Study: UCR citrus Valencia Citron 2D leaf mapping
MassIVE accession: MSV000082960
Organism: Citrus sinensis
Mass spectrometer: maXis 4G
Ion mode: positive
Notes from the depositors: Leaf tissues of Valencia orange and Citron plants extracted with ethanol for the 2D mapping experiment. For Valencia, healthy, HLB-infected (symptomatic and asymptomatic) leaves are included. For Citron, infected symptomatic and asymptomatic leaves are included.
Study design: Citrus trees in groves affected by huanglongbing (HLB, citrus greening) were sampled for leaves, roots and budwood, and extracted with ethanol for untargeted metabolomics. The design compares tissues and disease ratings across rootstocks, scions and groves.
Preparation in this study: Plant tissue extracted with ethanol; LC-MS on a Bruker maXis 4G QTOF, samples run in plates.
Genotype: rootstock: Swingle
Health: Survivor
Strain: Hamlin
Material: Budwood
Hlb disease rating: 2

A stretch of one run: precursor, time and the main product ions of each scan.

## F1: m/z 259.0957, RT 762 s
dominant (>50%)	259.099
major (20-50%)	235.893
minor (5-20%)	90.976; 114.007; 117.946; 144.137; 159.093; 173.104; 187.075; 188.070; 190.904; 209.100; 213.062; 217.082; 217.126; 227.066; 229.045; 230.053; 232.913; 233.906; 234.900; 235.034; 243.046; 255.908

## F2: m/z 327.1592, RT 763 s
dominant (>50%)	90.975; 158.965; 327.162
major (20-50%)	233.900; 239.069; 261.893; 280.915
minor (5-20%)	107.963; 157.019; 162.906; 165.112; 177.158; 182.103; 190.900; 198.147; 204.190; 222.861; 228.892; 231.886; 238.883; 240.868; 251.906; 252.909; 258.009; 259.089; 261.926; 271.095; 282.881; 283.149; 284.880; 284.911; 286.991; 297.108; 306.895; 307.186; 325.325

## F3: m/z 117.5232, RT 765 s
dominant (>50%)	76.934; 94.944
major (20-50%)	92.945

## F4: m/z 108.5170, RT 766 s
dominant (>50%)	97.005; 98.013
major (20-50%)	106.131

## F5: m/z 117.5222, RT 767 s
dominant (>50%)	104.937; 106.948; 114.950

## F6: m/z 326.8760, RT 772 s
dominant (>50%)	233.901; 261.893; 279.904
major (20-50%)	90.976; 158.964; 251.917; 256.894; 262.884; 263.889; 280.241; 281.903
minor (5-20%)	115.964; 118.965; 161.057; 174.901; 184.883; 192.869; 210.884; 217.047; 220.861; 225.098; 228.895; 234.902; 238.858; 238.885; 239.072; 254.904; 257.882; 271.095; 274.997; 281.855; 284.913; 285.825; 288.797; 302.986; 325.232

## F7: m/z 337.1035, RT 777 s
dominant (>50%)	337.101
minor (5-20%)	140.064; 165.923; 183.202; 190.899; 202.825; 226.953; 263.829; 267.878; 301.889; 333.889; 335.126; 335.311
trace (<5%)	329.964

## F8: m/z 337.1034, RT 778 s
dominant (>50%)	337.102
minor (5-20%)	135.989; 136.115; 162.909; 167.925; 170.888; 173.085; 186.116; 196.097; 240.832; 266.898; 294.293; 306.865

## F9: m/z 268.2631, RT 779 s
dominant (>50%)	268.267
major (20-50%)	125.125; 226.249
minor (5-20%)	101.073; 109.035; 141.078; 168.042; 174.106; 201.015; 207.203; 209.156; 227.253; 228.101; 251.169

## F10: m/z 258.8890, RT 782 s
dominant (>50%)	90.976; 241.146
major (20-50%)	80.948; 115.964; 140.065; 155.083; 164.081; 169.064; 174.070; 199.098; 200.090; 202.024; 203.068; 205.048; 210.890; 212.106; 217.051; 217.086; 220.102; 229.046; 235.888; 240.192; 242.908; 243.099; 244.072; 257.139

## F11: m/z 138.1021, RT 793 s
dominant (>50%)	138.102
major (20-50%)	137.103; 138.066
minor (5-20%)	137.074; 137.973

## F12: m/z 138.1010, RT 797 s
dominant (>50%)	138.101
minor (5-20%)	79.019; 96.052; 97.078; 116.970; 117.014

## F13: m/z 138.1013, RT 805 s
dominant (>50%)	138.102
minor (5-20%)	99.090

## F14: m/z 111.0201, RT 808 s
dominant (>50%)	88.004; 97.008; 106.014
major (20-50%)	98.005; 100.013
minor (5-20%)	78.997; 89.002; 97.041; 101.006; 101.901; 104.057; 107.012; 109.015

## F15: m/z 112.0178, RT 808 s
dominant (>50%)	88.004; 97.009
major (20-50%)	89.003; 98.007; 100.012; 106.015
minor (5-20%)	79.000; 79.996; 104.951; 107.012; 109.018; 110.018

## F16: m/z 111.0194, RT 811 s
dominant (>50%)	97.009; 106.015
major (20-50%)	88.006; 98.009
minor (5-20%)	84.949; 89.002; 100.011; 102.956; 104.879; 107.009; 109.018; 111.018
trace (<5%)	94.964; 108.863

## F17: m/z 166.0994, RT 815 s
dominant (>50%)	166.097
major (20-50%)	124.088
minor (5-20%)	83.059; 106.906; 119.048; 123.066; 125.079; 147.057

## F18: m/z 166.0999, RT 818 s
dominant (>50%)	166.098
major (20-50%)	124.090; 125.083
minor (5-20%)	83.061; 94.023; 98.048; 98.074; 108.035; 117.958; 123.087; 126.126; 137.093

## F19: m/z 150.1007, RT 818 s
dominant (>50%)	80.947; 150.101
minor (5-20%)	82.945; 110.067; 124.087; 131.956; 133.077; 135.090; 136.102
trace (<5%)	107.968; 111.055; 118.964; 133.914

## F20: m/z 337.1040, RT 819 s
dominant (>50%)	337.105
minor (5-20%)	107.965; 190.895; 201.027; 224.880; 239.094; 268.998; 294.022; 324.240
trace (<5%)	191.883; 292.155

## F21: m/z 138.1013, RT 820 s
dominant (>50%)	138.101
minor (5-20%)	80.949; 113.080; 119.061; 121.039; 122.084
trace (<5%)	116.967

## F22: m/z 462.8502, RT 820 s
dominant (>50%)	226.952
major (20-50%)	90.972; 158.963; 184.897
minor (5-20%)	82.936; 118.960; 147.998; 161.914; 175.936; 190.902; 193.230; 198.842; 208.884; 209.914; 228.954; 235.909; 252.967; 265.847; 294.942; 298.827; 324.102; 327.802; 334.294; 337.104; 363.936; 368.882; 380.989; 392.988; 430.798; 438.021; 439.096
trace (<5%)	187.886; 288.055; 324.894; 439.833

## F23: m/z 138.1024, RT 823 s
dominant (>50%)	138.100
minor (5-20%)	116.969; 120.058
trace (<5%)	97.067

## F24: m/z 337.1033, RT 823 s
dominant (>50%)	337.102
minor (5-20%)	108.052; 124.087; 131.063; 149.000; 166.970; 169.045; 184.882; 185.926; 200.946; 226.947; 231.928; 268.923; 268.996; 270.915; 270.986; 292.945; 293.134; 296.861; 335.214

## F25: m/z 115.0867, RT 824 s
dominant (>50%)	115.084
major (20-50%)	92.947
minor (5-20%)	86.043

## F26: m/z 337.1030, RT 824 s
dominant (>50%)	337.107
minor (5-20%)	129.066; 167.925; 229.113; 230.909; 264.846; 278.193; 291.885; 294.150; 294.315

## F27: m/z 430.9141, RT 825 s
dominant (>50%)	90.976; 226.948
major (20-50%)	158.962
minor (5-20%)	89.058; 96.921; 128.953; 131.010; 133.084; 139.997; 162.011; 171.009; 184.884; 200.866; 208.903; 210.884; 210.934; 221.135; 222.975; 226.900; 230.135; 230.978; 244.080; 244.958; 260.928; 280.919; 288.959; 289.103; 294.938; 297.900; 344.770; 345.857; 362.939; 386.855; 407.018; 429.229; 429.290

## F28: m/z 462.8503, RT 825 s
dominant (>50%)	226.954
major (20-50%)	90.975; 158.962
minor (5-20%)	139.992; 145.025; 153.050; 184.891; 212.047; 224.036; 242.859; 250.857; 258.879; 259.043; 264.130; 266.171; 268.121; 290.972; 293.203; 293.870; 294.946; 296.792; 296.869; 301.765; 324.811; 324.896; 326.879; 337.168; 376.937; 394.926; 395.980; 404.250
trace (<5%)	206.890; 216.920; 393.312; 398.162; 417.979

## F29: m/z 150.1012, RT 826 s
dominant (>50%)	150.105
major (20-50%)	80.948
minor (5-20%)	82.944; 104.988; 109.100
trace (<5%)	120.978

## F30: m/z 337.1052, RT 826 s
dominant (>50%)	337.104
minor (5-20%)	132.985; 135.004; 138.043; 184.891; 190.902; 210.895; 218.923; 253.009; 276.263; 279.185; 286.982; 294.993; 308.143; 334.924; 335.302
trace (<5%)	158.964; 200.857

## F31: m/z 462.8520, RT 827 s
dominant (>50%)	90.976; 158.964; 226.952
minor (5-20%)	80.930; 82.943; 132.992; 161.021; 200.999; 202.019; 227.045; 227.951; 243.946; 255.067; 259.126; 271.155; 284.807; 294.051; 294.942; 296.105; 296.144; 300.826; 312.146; 318.964; 326.879; 337.104; 367.938; 398.950; 402.082; 412.279; 415.704; 418.846; 419.190; 420.773; 446.378; 459.977; 461.035

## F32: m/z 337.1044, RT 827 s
dominant (>50%)	337.102
major (20-50%)	80.947; 335.192
minor (5-20%)	98.995; 109.038; 140.969; 160.962; 170.967; 190.898; 251.246; 269.020; 293.831; 300.062; 335.053; 335.225
trace (<5%)	335.263

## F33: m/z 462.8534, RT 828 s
dominant (>50%)	90.976; 158.963; 226.949
minor (5-20%)	92.089; 129.978; 140.103; 162.906; 174.991; 184.890; 226.893; 227.951; 240.916; 248.879; 252.875; 254.981; 256.941; 295.095; 296.859; 298.860; 326.873; 327.128; 348.766; 352.800; 355.127; 368.134; 372.881; 382.768; 389.242; 392.773; 398.001; 408.811; 414.791; 430.985; 449.323; 450.315; 460.376

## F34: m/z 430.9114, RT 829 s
dominant (>50%)	226.952
major (20-50%)	90.974; 158.962
minor (5-20%)	107.970; 159.965; 170.964; 184.895; 191.919; 192.888; 208.908; 211.987; 222.981; 226.907; 227.016; 228.953; 252.064; 252.874; 261.144; 262.970; 264.859; 264.940; 266.843; 285.840; 294.941; 295.046; 304.083; 320.862; 362.928; 372.976; 385.207; 387.976; 428.233; 428.321; 428.730; 429.317
trace (<5%)	223.891

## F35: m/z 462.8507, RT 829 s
dominant (>50%)	90.976; 158.963; 226.951
minor (5-20%)	161.018; 176.975; 184.882; 216.920; 226.916; 227.916; 254.988; 256.960; 262.851; 284.793; 290.975; 296.807; 307.998; 327.888; 348.811; 350.810; 352.805; 375.041; 378.987; 392.876; 400.345; 417.956; 420.079; 461.037; 461.346
trace (<5%)	291.886; 361.186; 461.247

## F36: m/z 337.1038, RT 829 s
dominant (>50%)	337.105
minor (5-20%)	90.974; 107.962; 140.067; 148.932; 167.119; 170.965; 190.903; 200.926; 210.948; 218.916; 230.877; 244.102; 247.100; 275.178; 335.125; 335.205
trace (<5%)	165.915; 218.863

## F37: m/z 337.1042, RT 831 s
dominant (>50%)	337.104
minor (5-20%)	80.948; 90.975; 107.967; 128.114; 134.903; 142.897; 190.886; 190.909; 203.902; 208.207; 208.913; 242.859; 252.918; 268.979; 270.926; 271.094; 296.330; 335.085; 335.140
trace (<5%)	335.174

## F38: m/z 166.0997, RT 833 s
dominant (>50%)	124.087; 166.098
minor (5-20%)	84.044; 107.061; 121.976; 125.082; 147.959; 148.053; 148.082; 148.966; 149.087; 150.067; 151.049

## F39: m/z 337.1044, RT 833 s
dominant (>50%)	337.104
minor (5-20%)	86.105; 194.979; 200.842; 256.272; 294.138; 334.971; 335.193
trace (<5%)	80.946; 132.989; 158.963; 167.925; 169.007; 200.864; 208.914; 226.944; 244.973; 277.033; 296.329; 335.147

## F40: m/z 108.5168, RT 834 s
dominant (>50%)	88.003
